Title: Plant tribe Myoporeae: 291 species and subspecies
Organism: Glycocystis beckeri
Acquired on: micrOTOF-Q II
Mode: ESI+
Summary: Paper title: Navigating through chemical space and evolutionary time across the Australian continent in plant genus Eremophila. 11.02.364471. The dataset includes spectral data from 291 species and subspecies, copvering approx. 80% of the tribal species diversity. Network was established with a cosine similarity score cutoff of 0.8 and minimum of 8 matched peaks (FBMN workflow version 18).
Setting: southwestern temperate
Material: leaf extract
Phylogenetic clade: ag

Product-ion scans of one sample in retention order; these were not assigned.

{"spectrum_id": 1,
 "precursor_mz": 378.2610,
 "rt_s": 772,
 "data": [[85.065, 1], [126.071, 1], [153.016, 1], [192.097, 1], [209.125, 7], [210.132, 1], [218.129, 1], [274.189, 1], [275.174, 4], [276.174, 2], [286.819, 1], [292.201, 10], [293.188, 13], [294.197, 6], [302.186, 15], [303.188, 7], [358.248, 4], [359.239, 2], [376.258, 100], [376.441, 2], [378.264, 9]]}

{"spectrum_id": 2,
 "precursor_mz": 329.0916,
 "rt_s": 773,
 "data": [[91.056, 6], [103.057, 2], [127.033, 3], [149.025, 18], [149.103, 2], [150.019, 2], [153.019, 100], [154.024, 11], [155.027, 4], [185.077, 2], [195.021, 2], [199.075, 37], [199.187, 4], [200.084, 6], [227.071, 82], [227.157, 2], [228.076, 13], [229.085, 3], [255.065, 43], [256.070, 7], [273.074, 20], [274.081, 2]]}

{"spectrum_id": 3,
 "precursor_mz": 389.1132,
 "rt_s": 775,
 "data": [[71.052, 14], [135.050, 8], [141.053, 12], [163.040, 22], [164.045, 8], [167.033, 65], [168.035, 8], [203.033, 5], [209.041, 11], [245.080, 51], [246.087, 8], [273.076, 100], [274.078, 20], [287.045, 5], [301.070, 28], [302.068, 10], [319.080, 28], [319.126, 10]]}

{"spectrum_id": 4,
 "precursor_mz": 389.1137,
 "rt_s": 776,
 "data": [[71.051, 10], [123.040, 10], [135.056, 4], [141.053, 3], [161.019, 3], [163.041, 23], [164.012, 4], [164.039, 5], [167.034, 82], [168.037, 10], [203.033, 5], [209.045, 17], [245.080, 40], [246.086, 7], [255.059, 5], [273.076, 100], [274.079, 13], [275.263, 3], [301.068, 26], [302.072, 8], [302.133, 5], [319.084, 27], [319.235, 4], [320.110, 10], [320.377, 4], [376.271, 5]]}

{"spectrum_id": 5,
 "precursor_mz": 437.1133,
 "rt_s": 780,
 "data": [[91.054, 70], [92.062, 3], [137.057, 8], [149.024, 12], [153.018, 53], [154.018, 4], [165.016, 3], [167.042, 3], [189.093, 2], [193.047, 7], [195.028, 14], [217.049, 6], [245.081, 13], [246.114, 3], [273.075, 100], [274.080, 17], [275.088, 4], [287.070, 3], [301.069, 42], [302.073, 9], [303.068, 2], [319.079, 23], [320.094, 4], [321.094, 4], [404.997, 3]]}

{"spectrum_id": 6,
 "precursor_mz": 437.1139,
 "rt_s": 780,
 "data": [[91.054, 78], [92.056, 5], [122.065, 2], [131.985, 2], [137.059, 6], [149.023, 11], [149.077, 2], [150.028, 3], [153.018, 58], [154.026, 5], [167.040, 2], [193.046, 5], [195.028, 15], [196.031, 2], [217.056, 7], [241.056, 3], [245.082, 14], [246.076, 7], [249.225, 3], [269.040, 3], [273.077, 100], [274.081, 15], [275.052, 2], [275.108, 4], [301.070, 51], [302.069, 9], [319.081, 25], [320.089, 5], [410.893, 2]]}

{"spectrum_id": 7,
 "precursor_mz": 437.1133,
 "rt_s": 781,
 "data": [[65.038, 2], [91.054, 59], [92.057, 5], [124.078, 2], [125.061, 3], [137.060, 5], [149.023, 14], [153.018, 55], [154.016, 5], [165.051, 3], [167.045, 3], [191.065, 2], [193.048, 2], [195.029, 19], [217.051, 6], [241.044, 2], [245.080, 24], [246.092, 3], [264.250, 2], [273.075, 100], [273.209, 2], [274.077, 13], [274.155, 4], [301.068, 56], [302.075, 8], [302.113, 5], [319.082, 25], [319.194, 3], [320.079, 5]]}

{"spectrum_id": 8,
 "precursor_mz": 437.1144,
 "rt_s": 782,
 "data": [[91.054, 73], [92.058, 9], [111.011, 3], [137.065, 6], [138.063, 3], [149.024, 23], [153.018, 60], [154.022, 5], [167.032, 4], [193.045, 3], [195.033, 15], [217.050, 5], [241.048, 4], [245.080, 21], [246.093, 4], [269.046, 3], [273.076, 100], [274.079, 8], [275.082, 4], [301.069, 50], [302.076, 9], [319.082, 23], [320.077, 3], [320.176, 3]]}

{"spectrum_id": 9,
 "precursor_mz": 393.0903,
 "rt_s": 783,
 "data": [[77.038, 3], [105.034, 63], [106.036, 9], [153.017, 28], [293.200, 2], [376.258, 100], [377.263, 31], [378.256, 2], [393.094, 4]]}

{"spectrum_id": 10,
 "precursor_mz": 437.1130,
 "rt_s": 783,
 "data": [[91.054, 52], [92.054, 5], [127.117, 4], [137.059, 3], [149.024, 11], [153.019, 39], [154.018, 4], [167.046, 5], [193.061, 4], [195.032, 15], [217.045, 8], [241.063, 3], [245.083, 13], [246.078, 4], [273.075, 100], [274.082, 14], [300.012, 3], [301.067, 46], [302.073, 10], [303.064, 4], [319.083, 17]]}

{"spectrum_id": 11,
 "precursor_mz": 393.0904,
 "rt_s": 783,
 "data": [[77.039, 4], [105.034, 62], [106.037, 5], [153.019, 20], [293.181, 2], [302.190, 3], [376.257, 100], [377.259, 28], [378.257, 2]]}

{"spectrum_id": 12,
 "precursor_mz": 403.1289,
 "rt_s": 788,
 "data": [[57.069, 5], [81.074, 4], [83.048, 6], [85.064, 24], [99.106, 4], [137.059, 15], [149.022, 27], [153.019, 100], [154.021, 7], [155.038, 5], [167.040, 10], [189.057, 4], [191.084, 6], [193.050, 8], [193.162, 4], [195.029, 26], [213.056, 5], [214.953, 5], [217.047, 17], [241.042, 6], [245.079, 34], [273.075, 95], [274.075, 14], [292.184, 4], [301.072, 59], [301.126, 16], [302.086, 13], [319.079, 22], [320.080, 6], [320.150, 4]]}

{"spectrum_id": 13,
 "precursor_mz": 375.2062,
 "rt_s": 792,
 "data": [[83.048, 79], [95.050, 100], [95.086, 35], [178.132, 33], [201.130, 38], [209.123, 41], [256.782, 34], [292.202, 61], [293.196, 47], [302.188, 38], [303.182, 27], [315.197, 27], [333.268, 24]]}

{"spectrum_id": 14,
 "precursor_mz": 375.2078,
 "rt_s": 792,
 "data": [[81.068, 11], [83.048, 85], [95.048, 100], [109.099, 12], [113.099, 14], [119.081, 15], [135.078, 15], [161.097, 20], [174.146, 13], [175.150, 11], [177.125, 15], [191.140, 41], [196.135, 11], [201.129, 47], [202.134, 11], [203.137, 14], [209.132, 19], [227.143, 12], [237.167, 14], [241.197, 17], [292.205, 17], [297.188, 12], [297.230, 12], [302.187, 27], [303.185, 11], [315.201, 42], [316.193, 12]]}

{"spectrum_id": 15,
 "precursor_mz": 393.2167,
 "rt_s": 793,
 "data": [[81.085, 6], [83.052, 6], [83.089, 4], [95.050, 8], [113.098, 9], [119.083, 5], [119.108, 4], [121.099, 9], [133.103, 10], [139.089, 5], [141.092, 5], [151.078, 5], [175.147, 7], [191.142, 23], [201.125, 19], [203.147, 4], [219.139, 26], [231.140, 4], [237.193, 5], [245.156, 6], [251.164, 5], [252.179, 4], [255.163, 7], [257.127, 4], [293.192, 5], [297.171, 20], [298.175, 6], [302.183, 4], [315.201, 8], [376.259, 100], [376.323, 21], [376.426, 5], [377.268, 15]]}

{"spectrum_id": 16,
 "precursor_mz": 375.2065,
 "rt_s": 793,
 "data": [[67.053, 16], [68.055, 7], [83.049, 59], [95.048, 100], [95.086, 10], [107.092, 5], [113.098, 7], [133.100, 7], [147.074, 5], [159.113, 6], [163.110, 6], [173.135, 7], [175.148, 9], [191.145, 27], [192.152, 8], [193.163, 7], [195.111, 8], [201.127, 45], [202.134, 7], [209.129, 10], [213.124, 14], [215.149, 5], [219.135, 5], [229.182, 5], [231.130, 6], [233.157, 7], [240.188, 5], [259.227, 6], [269.187, 6], [272.168, 5], [279.175, 6], [287.207, 6], [292.211, 9], [297.188, 10], [302.202, 14], [315.193, 18]]}

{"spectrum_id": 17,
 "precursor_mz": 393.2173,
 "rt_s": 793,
 "data": [[95.047, 27], [96.048, 7], [105.033, 4], [113.105, 6], [119.084, 11], [121.100, 5], [123.048, 6], [133.101, 9], [141.058, 8], [159.118, 4], [163.147, 6], [173.131, 11], [175.147, 13], [177.125, 11], [191.141, 62], [192.150, 7], [201.126, 40], [202.129, 7], [203.137, 9], [219.138, 46], [239.143, 5], [241.200, 5], [247.131, 8], [251.168, 11], [255.163, 9], [269.192, 7], [279.202, 5], [285.169, 6], [297.170, 27], [302.186, 4], [315.198, 9], [376.258, 100], [377.260, 25], [378.252, 5]]}

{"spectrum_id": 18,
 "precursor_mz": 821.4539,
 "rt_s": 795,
 "data": [[113.096, 25], [114.100, 4], [119.085, 7], [141.056, 4], [163.102, 4], [175.150, 12], [201.129, 7], [203.149, 4], [205.158, 7], [231.140, 3], [233.189, 3], [237.147, 3], [251.163, 4], [255.155, 3], [263.157, 4], [281.174, 4], [287.206, 3], [297.177, 33], [298.189, 13], [305.215, 4], [309.171, 24], [310.169, 9], [315.189, 22], [316.191, 6], [323.184, 8], [333.206, 19], [334.219, 8], [357.204, 17], [358.230, 4], [358.298, 4], [375.217, 100], [376.221, 18], [377.230, 6], [393.228, 57], [394.225, 17], [411.246, 6]]}

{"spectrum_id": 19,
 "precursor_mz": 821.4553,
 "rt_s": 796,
 "data": [[95.083, 5], [113.098, 20], [175.148, 7], [191.148, 4], [201.131, 5], [203.142, 6], [231.139, 4], [237.154, 6], [245.144, 4], [251.166, 4], [255.154, 6], [269.188, 6], [287.196, 6], [287.270, 3], [288.214, 4], [297.173, 65], [298.195, 10], [299.176, 5], [305.171, 7], [305.235, 5], [309.167, 29], [310.169, 7], [315.190, 21], [316.183, 6], [323.187, 9], [325.147, 4], [333.205, 21], [334.206, 4], [357.208, 24], [375.216, 100], [376.222, 25], [377.222, 7], [393.223, 53], [394.231, 17], [395.241, 5], [411.243, 6]]}

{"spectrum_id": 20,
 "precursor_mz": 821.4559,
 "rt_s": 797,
 "data": [[113.095, 18], [175.145, 14], [191.136, 6], [201.128, 15], [205.158, 6], [219.131, 5], [231.128, 6], [235.181, 4], [237.149, 7], [245.164, 6], [247.135, 4], [247.175, 4], [251.175, 5], [255.181, 5], [263.157, 4], [271.257, 4], [287.205, 4], [297.173, 50], [298.188, 14], [299.174, 6], [309.168, 22], [315.188, 19], [316.193, 9], [333.208, 29], [357.207, 23], [358.208, 5], [375.217, 100], [376.223, 27], [376.297, 9], [377.226, 6], [393.230, 58], [394.232, 16], [395.240, 4], [411.232, 11], [411.283, 11], [472.190, 4]]}

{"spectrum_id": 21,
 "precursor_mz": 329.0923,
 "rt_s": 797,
 "data": [[69.070, 6], [81.066, 3], [95.092, 3], [109.101, 3], [119.086, 3], [149.023, 21], [151.102, 3], [153.018, 56], [154.024, 8], [155.048, 3], [157.067, 3], [161.129, 4], [167.028, 5], [191.066, 4], [199.074, 58], [200.076, 10], [227.071, 100], [228.071, 16], [229.077, 3], [255.065, 43], [256.074, 5], [273.074, 32], [274.073, 8]]}

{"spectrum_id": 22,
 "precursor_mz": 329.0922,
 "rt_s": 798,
 "data": [[83.082, 1], [91.054, 5], [95.086, 2], [97.104, 1], [121.024, 1], [149.023, 24], [150.029, 3], [151.109, 1], [153.018, 60], [154.022, 5], [181.067, 1], [195.032, 1], [199.075, 44], [200.079, 9], [201.083, 1], [209.062, 1], [226.063, 1], [227.070, 100], [227.157, 3], [228.074, 20], [229.074, 3], [255.064, 43], [256.070, 6], [273.077, 26], [274.078, 6]]}

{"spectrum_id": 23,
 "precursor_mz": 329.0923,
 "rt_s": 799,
 "data": [[91.053, 4], [149.024, 21], [150.026, 3], [153.018, 57], [154.021, 4], [167.037, 1], [195.027, 1], [199.075, 49], [200.079, 8], [227.070, 100], [228.073, 13], [255.066, 34], [256.070, 5], [273.074, 26], [274.079, 4]]}

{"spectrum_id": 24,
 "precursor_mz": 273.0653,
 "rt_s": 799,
 "data": [[68.994, 4], [69.070, 3], [81.069, 5], [83.047, 2], [83.082, 9], [91.052, 14], [95.087, 6], [97.072, 3], [97.101, 4], [103.057, 2], [105.031, 3], [108.094, 2], [111.011, 2], [119.048, 2], [121.027, 3], [123.034, 2], [131.091, 3], [141.068, 3], [147.116, 3], [149.024, 43], [150.030, 7], [153.019, 53], [153.068, 6], [154.022, 4], [155.037, 4], [161.138, 3], [165.071, 3], [171.074, 2], [181.067, 2], [199.075, 100], [200.079, 15], [209.054, 4], [226.088, 2], [227.070, 17], [228.068, 4], [255.062, 5]]}

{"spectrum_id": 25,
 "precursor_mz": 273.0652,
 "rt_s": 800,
 "data": [[68.995, 2], [69.069, 2], [83.084, 3], [84.084, 2], [91.054, 12], [97.099, 2], [103.054, 4], [105.031, 5], [111.115, 2], [121.028, 5], [128.070, 2], [129.064, 2], [131.088, 2], [133.030, 2], [139.040, 3], [141.075, 2], [149.023, 52], [150.030, 5], [153.019, 66], [154.023, 5], [154.069, 3], [161.130, 4], [171.082, 2], [181.072, 3], [182.066, 2], [193.064, 2], [197.063, 2], [199.075, 100], [200.083, 15], [201.080, 3], [209.067, 4], [210.063, 2], [211.068, 2], [227.068, 15], [228.074, 4], [255.065, 7]]}

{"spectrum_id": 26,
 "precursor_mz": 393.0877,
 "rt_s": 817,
 "data": [[77.037, 6], [105.034, 100], [106.034, 8], [137.020, 19], [137.049, 7], [138.019, 7], [163.045, 8], [257.079, 5], [285.079, 5], [292.188, 5], [376.256, 100], [377.267, 16]]}

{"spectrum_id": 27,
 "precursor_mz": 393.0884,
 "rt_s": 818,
 "data": [[77.038, 5], [95.052, 3], [105.033, 100], [106.038, 11], [137.025, 7], [138.058, 3], [163.039, 13], [376.255, 46], [377.267, 10], [378.270, 3], [393.087, 6]]}

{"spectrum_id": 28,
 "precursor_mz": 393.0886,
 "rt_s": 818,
 "data": [[77.039, 6], [95.045, 4], [105.034, 100], [106.036, 11], [121.101, 3], [137.026, 5], [145.130, 3], [163.042, 6], [209.115, 3], [257.065, 4], [335.116, 3], [376.257, 37], [377.261, 16]]}

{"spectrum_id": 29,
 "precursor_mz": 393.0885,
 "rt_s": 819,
 "data": [[77.038, 3], [78.041, 2], [105.033, 100], [106.039, 2], [135.056, 2], [163.038, 14], [292.253, 3], [376.258, 41], [377.262, 7]]}

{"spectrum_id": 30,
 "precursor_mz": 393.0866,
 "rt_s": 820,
 "data": [[77.038, 4], [105.033, 100], [106.034, 12], [135.051, 3], [163.040, 8], [302.183, 3], [376.262, 53], [377.274, 9]]}

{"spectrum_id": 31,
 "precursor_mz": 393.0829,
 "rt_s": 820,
 "data": [[77.039, 8], [105.033, 100], [106.042, 8], [163.036, 6], [376.257, 61], [377.265, 20], [378.241, 9]]}

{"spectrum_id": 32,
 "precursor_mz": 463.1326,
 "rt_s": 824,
 "data": [[123.043, 5], [123.084, 6], [131.086, 100], [132.089, 14], [149.025, 7], [153.019, 41], [165.057, 5], [195.030, 11], [203.045, 5], [231.064, 6], [259.060, 71], [260.066, 14], [287.057, 55], [288.056, 13], [305.065, 40], [306.080, 11]]}

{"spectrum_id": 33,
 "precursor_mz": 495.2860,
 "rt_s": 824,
 "data": [[81.068, 5], [83.085, 8], [97.062, 6], [97.111, 5], [111.043, 5], [111.125, 4], [115.117, 4], [121.099, 6], [123.120, 4], [135.048, 6], [135.114, 11], [137.020, 3], [146.045, 4], [149.132, 4], [153.055, 10], [155.033, 22], [156.046, 5], [163.039, 100], [164.043, 10], [165.053, 5], [181.048, 29], [182.053, 4], [219.210, 20], [237.224, 24], [255.225, 5], [391.255, 7], [417.267, 5], [418.271, 5], [477.283, 29], [477.363, 4], [478.274, 8]]}

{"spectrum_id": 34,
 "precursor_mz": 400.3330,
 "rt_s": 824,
 "data": [[87.040, 6], [99.045, 83], [107.081, 5], [121.101, 6], [122.105, 5], [219.213, 6], [273.082, 7], [281.245, 100], [282.246, 20], [283.249, 6], [283.290, 4], [305.241, 4], [341.270, 52], [342.275, 13]]}

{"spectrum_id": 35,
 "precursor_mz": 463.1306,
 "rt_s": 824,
 "data": [[47.926, 5], [91.055, 6], [105.037, 5], [123.047, 5], [131.086, 99], [132.091, 17], [149.023, 17], [153.019, 61], [195.034, 15], [203.039, 5], [231.075, 15], [259.061, 100], [260.064, 15], [261.070, 5], [261.108, 6], [287.056, 59], [288.057, 9], [305.068, 50], [306.074, 8], [368.039, 5]]}

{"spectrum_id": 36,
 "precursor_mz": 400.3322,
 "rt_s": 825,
 "data": [[67.064, 4], [73.023, 7], [87.045, 4], [95.083, 7], [97.098, 3], [99.044, 100], [109.103, 4], [113.060, 4], [121.103, 7], [135.128, 4], [219.211, 6], [255.068, 4], [273.072, 3], [281.248, 94], [282.253, 21], [283.247, 6], [340.312, 4], [341.265, 68], [342.270, 18]]}

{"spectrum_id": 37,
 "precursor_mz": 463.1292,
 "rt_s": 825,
 "data": [[91.053, 8], [117.059, 7], [123.043, 5], [131.084, 88], [132.089, 6], [149.024, 15], [153.019, 57], [154.028, 12], [195.030, 16], [231.062, 13], [259.062, 100], [260.071, 16], [287.056, 58], [288.062, 10], [305.064, 44], [306.067, 6], [344.022, 5]]}

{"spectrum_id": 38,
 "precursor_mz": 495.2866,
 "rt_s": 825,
 "data": [[83.082, 4], [95.092, 6], [97.062, 5], [109.099, 3], [121.099, 13], [123.122, 8], [135.041, 4], [135.114, 7], [137.028, 6], [137.136, 9], [139.038, 4], [141.121, 5], [149.135, 3], [153.052, 11], [155.036, 16], [163.039, 100], [164.040, 5], [165.057, 6], [181.050, 25], [219.213, 20], [237.218, 15], [389.258, 4], [391.239, 11], [417.265, 5], [418.272, 3], [477.277, 21], [477.468, 4], [478.264, 5], [478.305, 10]]}

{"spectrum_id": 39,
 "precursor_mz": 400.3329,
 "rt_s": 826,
 "data": [[81.069, 4], [83.087, 5], [85.069, 8], [95.082, 6], [97.066, 3], [99.044, 81], [100.045, 4], [107.088, 4], [109.115, 3], [121.100, 6], [135.114, 8], [163.062, 3], [163.142, 4], [167.034, 6], [219.208, 5], [245.085, 3], [273.065, 8], [281.245, 100], [282.249, 19], [282.294, 5], [283.297, 4], [301.077, 3], [341.267, 54], [342.280, 10], [343.280, 3], [398.264, 4]]}

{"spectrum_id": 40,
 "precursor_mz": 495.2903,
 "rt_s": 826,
 "data": [[81.075, 10], [91.058, 5], [97.103, 6], [109.025, 7], [111.059, 6], [121.104, 11], [135.114, 11], [137.132, 7], [151.040, 6], [153.056, 12], [155.035, 21], [163.038, 100], [164.040, 11], [181.048, 25], [195.164, 5], [219.211, 15], [237.223, 25], [237.275, 5], [238.230, 5], [391.239, 12], [417.264, 6], [451.273, 7], [477.285, 23], [478.292, 12]]}
